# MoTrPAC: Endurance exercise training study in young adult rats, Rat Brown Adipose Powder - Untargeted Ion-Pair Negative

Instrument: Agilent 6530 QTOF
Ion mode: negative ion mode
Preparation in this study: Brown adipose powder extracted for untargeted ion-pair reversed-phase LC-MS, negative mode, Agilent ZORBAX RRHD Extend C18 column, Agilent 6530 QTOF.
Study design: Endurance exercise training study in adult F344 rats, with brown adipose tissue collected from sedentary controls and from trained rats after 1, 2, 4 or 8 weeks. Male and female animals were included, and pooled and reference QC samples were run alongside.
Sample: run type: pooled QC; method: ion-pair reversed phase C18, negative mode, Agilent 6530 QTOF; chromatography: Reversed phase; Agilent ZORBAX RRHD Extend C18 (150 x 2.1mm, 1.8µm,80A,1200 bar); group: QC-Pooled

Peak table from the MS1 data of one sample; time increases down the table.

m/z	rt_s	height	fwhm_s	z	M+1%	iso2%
451.039	124	2.9e3	7	-	-	-
654.957	124	2.2e3	14	1	66	-
638.974	125	4.1e3	24	-	-	-
420.060	127	3.8e3	7	-	-	-
338.057	128	5.5e3	10	-	-	-
347.087	128	2.7e3	9	-	-	-
378.011	128	2.7e3	7	-	-	-
356.028	128	2.7e3	9	-	-	-
262.070	129	4.1e3	8	-	-	-
327.063	129	3.6e3	10	-	-	-
558.079	129	2.5e3	14	-	-	-
326.988	129	2.4e3	15	-	-	-
360.131	130	7.8e3	9	1	32	-
369.160	130	4.3e3	9	-	-	-
409.130	130	4.2e3	9	-	-	-
497.153	130	3.4e3	9	-	-	-
433.124	130	2.5e3	8	-	-	-
506.185	130	2.5e3	9	-	-	-
336.094	130	2.4e3	6	-	-	-
271.101	130	2.2e3	9	-	-	-
348.193	131	4.6e3	7	-	-	-
354.083	131	4.0e3	11	-	-	-
429.099	131	3.0e3	8	-	-	-
530.187	131	2.6e3	8	-	-	-
424.178	131	2.6e3	9	-	-	-
427.100	131	2.5e3	8	-	-	-
339.164	132	8.3e3	8	-	-	-
486.223	132	6.6e3	7	1	21	-
415.149	132	5.7e3	9	-	-	-
568.225	132	3.0e3	8	-	-	-
545.228	132	2.9e3	6	-	-	-
491.132	132	2.5e3	10	-	-	-
417.062	132	2.3e3	7	-	-	-
405.110	132	2.2e3	5	-	-	-
442.263	133	7.6e3	6	-	-	-
333.143	133	7.6e3	7	1	22	-
436.244	133	6.2e3	6	-	-	-
383.137	133	5.8e3	5	-	-	-
392.152	133	5.1e3	9	1	28	-
304.102	133	4.9e3	8	-	-	-
492.242	133	4.9e3	7	-	-	-
504.196	133	3.7e3	6	-	-	-
342.174	133	3.4e3	7	-	-	-
460.237	133	3.1e3	6	-	-	-
601.360	133	2.6e3	6	-	-	-
501.272	133	2.5e3	6	-	-	-
475.156	133	2.4e3	12	-	-	-
645.319	133	2.3e3	5	-	-	-
605.165	133	2.2e3	8	-	-	-
448.283	134	4.4e3	6	-	-	-
310.122	134	4.3e3	9	-	-	-
250.952	134	3.5e3	12	-	-	-
495.253	134	3.1e3	7	-	-	-
463.201	134	2.9e3	9	-	-	-
480.202	134	2.8e3	6	-	-	-
457.182	134	2.8e3	8	-	-	-
430.221	134	2.5e3	6	-	-	-
246.029	134	2.3e3	24	-	-	-
507.159	134	2.2e3	5	-	-	-
481.134	135	3.4e3	7	-	-	-
398.063	135	2.5e3	11	-	-	-
557.160	135	2.2e3	11	-	-	-
325.042	136	5.7e3	9	-	-	-
236.004	136	5.1e3	13	-	-	-
386.110	136	2.5e3	13	-	-	-
634.063	137	2.9e3	6	-	-	-
298.023	137	2.9e3	13	-	-	-
424.136	137	2.4e3	5	-	-	-
398.982	138	4.5e3	6	-	-	-
463.012	138	3.5e3	6	-	-	-
540.108	138	3.3e3	13	-	-	-
556.974	138	2.4e3	4	-	-	-
534.086	139	3.6e3	15	-	-	-
628.043	139	2.5e3	6	-	-	-
401.052	139	2.3e3	7	-	-	-
376.100	140	8.0e3	26	-	-	-
611.180	140	2.6e3	24	-	-	-
352.010	140	2.6e3	22	-	-	-
553.167	140	2.2e3	19	-	-	-
447.173	141	1.1e4	12	-	-	-
294.096	141	1.1e4	25	-	-	-
218.111	141	9.9e3	23	-	-	-
453.194	141	6.9e3	12	-	-	-
529.177	141	5.8e3	21	-	-	-
394.073	141	3.8e3	22	-	-	-
512.166	141	2.6e3	12	-	-	-
518.185	141	2.5e3	12	-	-	-
424.142	141	2.2e3	7	-	-	-
396.069	141	2.2e3	20	-	-	-
212.091	142	1.0e4	13	-	-	-
465.146	142	6.6e3	11	-	-	-
430.162	142	5.5e3	9	-	-	-
606.271	142	5.4e3	10	-	-	-
547.150	142	4.7e3	20	1	40	-
612.203	142	3.8e3	7	-	-	-
624.242	142	3.8e3	9	-	-	-
271.005	142	3.7e3	13	-	-	-
451.212	142	3.1e3	5	-	-	-
700.227	142	3.0e3	11	-	-	-
544.237	142	2.9e3	8	-	-	-
